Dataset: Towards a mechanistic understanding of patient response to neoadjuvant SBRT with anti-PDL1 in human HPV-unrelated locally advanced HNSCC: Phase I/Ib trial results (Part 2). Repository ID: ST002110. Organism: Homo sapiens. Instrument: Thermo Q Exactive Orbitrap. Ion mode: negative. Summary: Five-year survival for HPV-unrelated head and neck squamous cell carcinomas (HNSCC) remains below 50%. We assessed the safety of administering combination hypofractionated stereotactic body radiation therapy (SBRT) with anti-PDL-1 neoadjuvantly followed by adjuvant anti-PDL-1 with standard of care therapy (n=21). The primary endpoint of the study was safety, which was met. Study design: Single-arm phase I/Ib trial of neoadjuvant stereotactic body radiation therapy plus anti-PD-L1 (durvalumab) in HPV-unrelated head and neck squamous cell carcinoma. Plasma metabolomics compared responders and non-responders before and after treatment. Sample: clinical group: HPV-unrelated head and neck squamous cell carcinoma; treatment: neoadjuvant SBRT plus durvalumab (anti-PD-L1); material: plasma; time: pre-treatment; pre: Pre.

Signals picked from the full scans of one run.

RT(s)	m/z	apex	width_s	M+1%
4	197.807	2.8e5	8	-
4	195.810	2.3e5	8	-
4	91.029	1.9e5	5	-
32	368.984	2.0e5	1	-
33	348.998	3.9e6	3	13
33	313.065	5.1e5	2	12
33	697.010	1.7e5	1	-
33	347.003	1.1e7	3	-
33	348.000	5.0e6	4	-
33	172.997	2.9e6	3	-
33	639.093	1.2e6	2	53
33	173.995	1.1e6	4	-
33	344.005	7.3e5	2	-
33	677.040	4.7e5	3	62
33	258.016	3.8e5	3	-
33	637.090	2.1e5	3	-
33	302.005	1.9e5	3	-
33	173.499	1.9e5	5	-
34	100.998	7.1e5	2	-
34	115.050	3.7e5	4	-
34	353.995	3.4e5	3	-
34	391.008	2.6e5	4	-
34	246.085	1.8e5	3	-
34	145.538	3.1e6	3	-
34	143.081	1.9e6	3	-
34	123.543	9.0e5	2	-
34	351.997	7.8e5	4	-
34	173.496	7.6e5	4	12
34	164.509	6.3e5	1	-
34	636.085	6.0e5	3	-
34	353.010	5.5e5	5	-
34	146.039	4.4e5	2	-
34	391.056	2.1e5	3	-
34	202.095	2.1e5	3	-
34	124.044	1.8e5	2	-
35	291.083	3.6e8	3	11
35	621.121	6.5e6	3	18
35	583.174	4.0e6	3	24
35	187.071	1.6e6	3	7
35	913.211	1.5e6	2	33
35	951.158	1.2e6	3	32
35	605.143	1.1e6	3	27
35	273.073	1.1e6	2	-
35	159.113	3.4e5	3	-
35	90.008	3.0e5	2	-
35	99.990	2.8e5	2	-
35	72.992	2.7e5	4	-
35	93.008	2.1e5	2	-
35	663.060	2.0e5	4	-
35	80.000	1.9e5	2	-
35	66.008	1.8e5	2	-
35	581.158	1.7e5	2	-
35	124.014	1.7e5	2	-
35	101.047	5.7e5	3	-
35	305.098	3.0e5	3	-
35	203.103	2.4e5	2	-
35	100.039	2.4e5	3	-
35	164.010	2.1e8	3	11
35	329.030	8.5e7	3	10
35	145.037	3.0e7	3	-
35	313.053	2.0e7	2	18
35	389.050	1.2e7	3	10
35	123.042	1.0e7	3	-
35	156.022	1.0e7	2	14
35	166.007	4.5e6	3	12
35	261.073	4.3e6	3	9
35	333.023	1.7e6	3	11
35	157.020	1.4e6	2	20
35	247.093	1.3e6	4	8
35	174.040	1.2e6	3	6
35	201.087	1.2e6	3	9
35	643.089	9.2e5	3	-
35	157.097	9.1e5	3	11
35	190.035	7.7e5	3	-
35	114.055	7.6e5	3	-
35	272.065	6.9e5	3	-
35	112.936	5.8e5	3	-
35	238.833	5.8e5	3	-
35	86.023	4.7e5	3	-
35	158.105	4.3e5	3	-
35	935.181	4.3e5	3	48
35	116.034	3.8e5	3	-
35	186.979	3.6e5	3	-
35	88.038	3.6e5	2	-
35	158.045	3.5e5	3	-
35	88.039	3.4e5	4	-
35	228.990	3.2e5	2	-
35	405.028	2.9e5	2	-
35	354.993	2.8e5	3	-
35	245.077	2.7e5	3	-
35	257.021	2.6e5	3	-
35	356.992	2.5e5	3	-
35	719.090	2.5e5	4	-
35	327.015	2.4e5	3	-
35	269.009	2.2e5	2	-
35	330.094	2.1e5	4	-
35	272.033	1.9e5	3	-
35	411.019	1.9e5	2	-
35	332.027	1.7e5	3	-
36	191.019	2.7e7	4	7
